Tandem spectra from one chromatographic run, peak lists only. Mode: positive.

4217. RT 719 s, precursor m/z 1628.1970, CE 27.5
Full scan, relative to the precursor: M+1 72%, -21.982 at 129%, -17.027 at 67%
# BIG PEAKS
146.982; 184.074; 651.535
# MID-SIZE PEAKS
185.077; 652.541; 775.534; 834.595; 1499.466
# SMALL PEAKS
120.301; 124.062; 125.000; 126.395; 126.921; 157.513; 186.539; 198.089; 219.177; 289.141; 304.532; 309.212; 396.970; 600.702; 633.533; 757.529

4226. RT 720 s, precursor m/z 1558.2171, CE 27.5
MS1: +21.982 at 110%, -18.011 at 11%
# BIG PEAKS
184.074
# SMALL PEAKS
125.000; 185.077; 834.596

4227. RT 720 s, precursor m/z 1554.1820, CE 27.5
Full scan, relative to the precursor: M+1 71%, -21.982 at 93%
# BIG PEAKS
146.982; 625.518; 651.540; 683.499; 709.517; 742.571; 768.594; 834.597
# MID-SIZE PEAKS
114.081; 120.973; 126.486; 128.320; 132.534; 161.236; 165.554; 184.075; 189.667; 388.925; 442.170; 473.092; 537.525; 556.435; 645.341; 661.195; 775.521; 974.206

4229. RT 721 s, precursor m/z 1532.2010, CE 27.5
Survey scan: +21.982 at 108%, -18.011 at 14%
# BIG PEAKS
184.074
# SMALL PEAKS
107.379; 115.169; 117.574; 118.377; 125.001; 146.983; 471.934; 529.446; 536.602; 683.829; 809.242; 845.002

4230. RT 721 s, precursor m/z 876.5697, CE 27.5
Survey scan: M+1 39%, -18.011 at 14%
# BIG PEAKS
86.097; 146.982; 625.520; 749.510
# MID-SIZE PEAKS
91.954; 603.535; 808.579
# SMALL PEAKS
91.948; 184.074; 355.024; 595.677; 677.378

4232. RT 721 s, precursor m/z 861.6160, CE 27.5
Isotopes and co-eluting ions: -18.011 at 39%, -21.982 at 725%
# BIG PEAKS
86.097; 91.952; 146.982; 184.074; 678.551
# MID-SIZE PEAKS
312.985; 560.116; 563.414; 677.548

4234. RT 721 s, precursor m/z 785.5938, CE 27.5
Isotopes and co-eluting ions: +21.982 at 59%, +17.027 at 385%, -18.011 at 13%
# BIG PEAKS
184.074
# MID-SIZE PEAKS
185.078
# SMALL PEAKS
86.097; 91.952

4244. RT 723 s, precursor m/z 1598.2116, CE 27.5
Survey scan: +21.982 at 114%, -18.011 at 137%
# BIG PEAKS
184.074
# SMALL PEAKS
123.613; 125.000; 146.981; 177.482; 945.550; 1170.354; 1406.312

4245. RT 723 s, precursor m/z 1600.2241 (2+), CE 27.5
# BIG PEAKS
465.623; 472.323; 651.536; 652.536; 813.624; 834.609; 1024.344; 1312.998; 1512.212; 3109.045

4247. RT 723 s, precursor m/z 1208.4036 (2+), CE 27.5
# BIG PEAKS
651.533; 652.538; 709.515; 710.522; 768.589; 775.528; 776.532; 834.594; 835.607
# MID-SIZE PEAKS
210.282; 216.589; 245.001; 255.976; 276.425; 294.322; 315.721; 563.545; 564.546; 648.109; 769.604; 913.462; 941.950; 1594.294

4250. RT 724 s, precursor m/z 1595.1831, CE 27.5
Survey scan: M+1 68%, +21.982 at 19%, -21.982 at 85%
# BIG PEAKS
146.982; 184.074; 335.154; 651.542; 712.221; 739.039; 845.695
# MID-SIZE PEAKS
139.605; 142.678; 166.664; 199.458; 206.517; 211.686; 281.959; 295.531; 416.758

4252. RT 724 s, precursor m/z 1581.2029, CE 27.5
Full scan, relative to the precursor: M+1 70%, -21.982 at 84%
# BIG PEAKS
146.982; 184.074; 563.543; 651.534; 652.534; 709.512; 710.523; 768.594; 775.539
# MID-SIZE PEAKS
194.765; 195.328; 198.089; 261.054; 383.212; 769.591; 834.603; 835.598
# SMALL PEAKS
111.261; 127.252; 131.574; 138.544; 144.999

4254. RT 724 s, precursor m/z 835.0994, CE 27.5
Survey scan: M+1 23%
# BIG PEAKS
86.097; 146.982; 651.535
# MID-SIZE PEAKS
184.074; 629.552; 775.529
# SMALL PEAKS
67.054; 71.086; 81.070; 91.951; 95.086; 267.270; 341.306; 491.257; 630.551; 652.537

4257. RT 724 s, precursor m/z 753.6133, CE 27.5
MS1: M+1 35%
# BIG PEAKS
184.074
# MID-SIZE PEAKS
91.951
# SMALL PEAKS
447.658; 592.829

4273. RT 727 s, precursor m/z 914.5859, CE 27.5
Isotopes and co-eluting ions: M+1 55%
# BIG PEAKS
86.097; 146.982; 663.534; 787.530
# MID-SIZE PEAKS
184.075; 641.548; 846.594
# SMALL PEAKS
81.070; 91.948; 91.954; 333.919; 343.701; 355.321; 430.315; 469.500; 489.240

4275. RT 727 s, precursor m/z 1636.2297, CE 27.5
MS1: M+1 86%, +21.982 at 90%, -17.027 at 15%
# BIG PEAKS
184.074
# MID-SIZE PEAKS
146.982
# SMALL PEAKS
116.552; 119.327; 125.000; 219.431; 252.789; 300.029; 313.703; 413.421; 629.565; 651.546; 654.544; 819.073; 834.606

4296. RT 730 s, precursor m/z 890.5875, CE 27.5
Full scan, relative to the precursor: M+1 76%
# BIG PEAKS
86.097; 91.952; 146.982; 639.533; 763.521
# MID-SIZE PEAKS
83.922; 166.016; 169.185; 184.074; 346.170; 378.306; 535.213; 617.556; 700.198
# SMALL PEAKS
62.092

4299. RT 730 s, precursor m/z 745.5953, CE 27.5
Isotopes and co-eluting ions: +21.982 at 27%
# BIG PEAKS
184.074
# MID-SIZE PEAKS
91.951
# SMALL PEAKS
86.097; 118.034; 148.909; 169.106; 181.206; 185.077; 240.128; 329.229; 604.542

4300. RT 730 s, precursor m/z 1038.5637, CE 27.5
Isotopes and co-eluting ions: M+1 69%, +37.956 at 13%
# BIG PEAKS
91.951; 146.982; 651.535; 775.523; 834.590
# MID-SIZE PEAKS
105.993; 165.088; 179.105; 255.998; 311.318; 377.151; 507.700; 629.548; 656.768; 753.819

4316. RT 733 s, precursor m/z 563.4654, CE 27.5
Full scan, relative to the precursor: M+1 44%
# BIG PEAKS
563.467
# MID-SIZE PEAKS
91.951
# SMALL PEAKS
76.931; 91.010; 153.106; 293.922; 335.338

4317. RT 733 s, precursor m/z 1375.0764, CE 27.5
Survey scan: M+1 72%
# BIG PEAKS
146.983; 625.514; 651.533; 749.516
# MID-SIZE PEAKS
249.946; 306.116; 400.870; 1212.988

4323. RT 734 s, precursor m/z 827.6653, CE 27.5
# BIG PEAKS
184.074
# MID-SIZE PEAKS
185.078
# SMALL PEAKS
86.097; 91.949; 186.078

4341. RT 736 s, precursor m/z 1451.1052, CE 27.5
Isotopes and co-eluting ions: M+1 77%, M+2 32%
# BIG PEAKS
146.982; 625.515; 651.536; 749.504
# MID-SIZE PEAKS
126.083; 165.821; 635.304; 847.170; 1185.004; 1250.301; 1420.201

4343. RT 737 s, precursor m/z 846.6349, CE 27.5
# BIG PEAKS
86.097; 146.982; 184.074; 663.535
# MID-SIZE PEAKS
355.321; 787.533
# SMALL PEAKS
64.006; 71.073; 71.086; 81.070; 83.086; 91.954; 95.086; 245.118; 411.007; 489.243; 526.330; 641.550; 744.837; 796.305

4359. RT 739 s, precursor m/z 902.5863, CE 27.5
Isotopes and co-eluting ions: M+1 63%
# BIG PEAKS
86.097; 146.982; 651.534; 775.524
# MID-SIZE PEAKS
91.951; 629.552; 834.614
# SMALL PEAKS
180.018; 301.321; 307.051; 355.429; 385.045; 802.759

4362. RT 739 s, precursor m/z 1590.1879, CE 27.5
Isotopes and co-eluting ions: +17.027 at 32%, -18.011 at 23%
# BIG PEAKS
184.074
# MID-SIZE PEAKS
146.981; 454.708; 548.603; 577.218; 585.522; 648.171; 676.744; 720.263
# SMALL PEAKS
117.934; 120.414; 120.903; 127.405; 138.645; 141.273; 163.411; 189.641; 221.666

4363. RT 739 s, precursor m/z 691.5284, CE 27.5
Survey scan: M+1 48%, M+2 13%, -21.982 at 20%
# BIG PEAKS
691.530
# MID-SIZE PEAKS
91.950; 184.074
# SMALL PEAKS
56.069; 77.901; 91.955; 101.019; 173.964; 271.067

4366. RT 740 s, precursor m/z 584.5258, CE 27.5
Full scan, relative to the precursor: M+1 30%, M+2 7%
# BIG PEAKS
91.952; 234.708; 350.484
# MID-SIZE PEAKS
83.557; 120.480; 120.999; 131.228; 140.386; 147.742; 164.254; 189.512; 252.595; 541.266

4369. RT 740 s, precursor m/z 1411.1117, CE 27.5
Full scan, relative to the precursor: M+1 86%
# BIG PEAKS
146.982; 563.538; 709.512; 1031.520
# MID-SIZE PEAKS
140.084; 176.876; 281.148; 483.531; 1133.714

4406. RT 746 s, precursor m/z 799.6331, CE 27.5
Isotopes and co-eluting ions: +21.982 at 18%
# BIG PEAKS
184.074
# MID-SIZE PEAKS
185.078; 186.079
# SMALL PEAKS
86.097; 91.953

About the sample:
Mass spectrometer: Thermo Q Exactive Orbitrap
Run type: pooled QC
This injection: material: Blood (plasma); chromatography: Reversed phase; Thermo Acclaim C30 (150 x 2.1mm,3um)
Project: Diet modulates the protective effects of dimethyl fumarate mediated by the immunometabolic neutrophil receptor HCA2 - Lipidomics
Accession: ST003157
